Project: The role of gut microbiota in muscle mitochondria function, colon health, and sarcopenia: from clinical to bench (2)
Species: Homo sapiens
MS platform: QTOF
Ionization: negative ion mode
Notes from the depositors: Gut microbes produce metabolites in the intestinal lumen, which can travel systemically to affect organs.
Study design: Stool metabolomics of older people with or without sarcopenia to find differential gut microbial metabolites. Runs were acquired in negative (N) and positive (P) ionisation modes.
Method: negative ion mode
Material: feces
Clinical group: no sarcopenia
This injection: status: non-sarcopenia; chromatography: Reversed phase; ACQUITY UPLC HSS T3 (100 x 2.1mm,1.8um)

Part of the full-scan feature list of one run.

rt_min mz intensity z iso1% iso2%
0.84 175.025 8.7e2 - - -
0.84 405.160 7.9e2 - - -
0.84 236.077 7.1e2 - - -
0.84 210.087 7.0e2 - - -
0.84 314.056 7.0e2 - - -
0.84 103.040 6.7e2 - - -
0.84 313.142 6.6e2 - - -
0.84 215.104 6.5e2 - - -
0.84 275.125 6.5e2 - - -
0.84 163.062 6.3e2 - - -
0.84 260.078 6.3e2 - - -
0.84 240.062 5.7e2 - - -
0.84 260.115 5.5e2 - - -
0.84 235.081 5.4e2 - - -
0.84 112.041 5.4e2 - - -
0.84 243.098 5.4e2 - - -
0.84 253.091 5.3e2 - - -
0.84 263.076 4.7e2 - - -
0.84 302.135 4.6e2 - - -
0.84 293.088 4.6e2 - - -
0.84 223.082 4.4e2 - - -
0.84 193.035 4.2e2 - - -
0.84 115.041 4.1e2 - - -
0.84 280.049 4.0e2 - - -
0.84 250.093 3.9e2 - - -
0.84 383.119 3.9e2 - - -
0.84 215.032 3.9e2 - - -
0.84 207.050 3.8e2 - - -
0.84 205.072 3.7e2 - - -
0.84 287.124 3.4e2 - - -
0.84 320.098 3.2e2 - - -
0.84 261.103 3.1e2 - - -
0.85 272.078 1.7e3 - - -
0.85 185.022 1.7e3 - - -
0.85 167.021 1.2e3 - - -
0.85 110.985 1.2e3 - - -
0.85 399.150 1.1e3 - - -
0.85 129.020 1.1e3 - - -
0.85 245.074 1.0e3 - - -
0.85 191.056 1.0e3 - - -
0.85 233.067 9.9e2 - - -
0.85 125.060 9.2e2 - - -
0.85 248.077 9.0e2 - - -
0.85 216.051 8.3e2 - - -
0.85 110.036 8.2e2 - - -
0.85 218.067 8.2e2 - - -
0.85 189.040 8.0e2 - - -
0.85 155.010 7.9e2 - - -
0.85 185.046 7.6e2 - - -
0.85 317.054 7.5e2 - - -
0.85 228.098 7.2e2 - - -
0.85 159.030 7.2e2 - - -
0.85 287.078 7.0e2 - - -
0.85 226.081 7.0e2 - - -
0.85 227.066 6.7e2 - - -
0.85 243.018 6.5e2 - - -
0.85 241.030 6.5e2 - - -
0.85 317.097 6.1e2 - - -
0.85 219.051 5.9e2 - - -
0.85 369.049 5.8e2 - - -
0.85 253.003 5.7e2 - - -
0.85 206.998 5.6e2 - - -
0.85 246.062 5.4e2 - - -
0.85 295.103 5.1e2 - - -
0.85 99.009 5.1e2 - - -
0.85 359.072 5.0e2 - - -
0.85 339.129 4.8e2 - - -
0.85 371.064 4.5e2 - - -
0.85 276.072 4.4e2 - - -
0.85 321.081 4.2e2 - - -
0.85 97.030 4.2e2 - - -
0.85 339.092 4.0e2 - - -
0.85 320.064 3.9e2 - - -
0.85 139.006 3.8e2 - - -
0.85 459.169 3.8e2 - - -
0.85 181.018 3.7e2 - - -
0.85 98.025 3.4e2 - - -
0.85 154.052 3.4e2 - - -
0.85 212.057 2.6e2 - - -
0.86 170.046 1.6e3 - - -
0.86 142.052 1.4e3 - - -
0.86 160.062 1.2e3 - - -
0.86 215.056 8.7e2 - - -
0.86 257.067 7.9e2 - - -
0.86 387.060 7.7e2 - - -
0.86 148.043 7.5e2 - - -
0.86 234.097 7.4e2 - - -
0.86 375.104 7.2e2 - - -
0.86 183.052 7.2e2 - - -
0.86 285.067 5.4e2 - - -
0.86 386.093 5.3e2 - - -
0.86 331.060 4.0e2 - - -
0.86 224.058 3.7e2 - - -
0.86 124.041 3.5e2 - - -
0.87 402.126 8.6e2 - - -
0.87 127.051 4.4e2 - - -
0.87 314.086 3.9e2 - - -
0.87 374.112 3.2e2 - - -
0.87 333.076 9.5e2 - - -
0.87 180.067 7.9e2 - - -
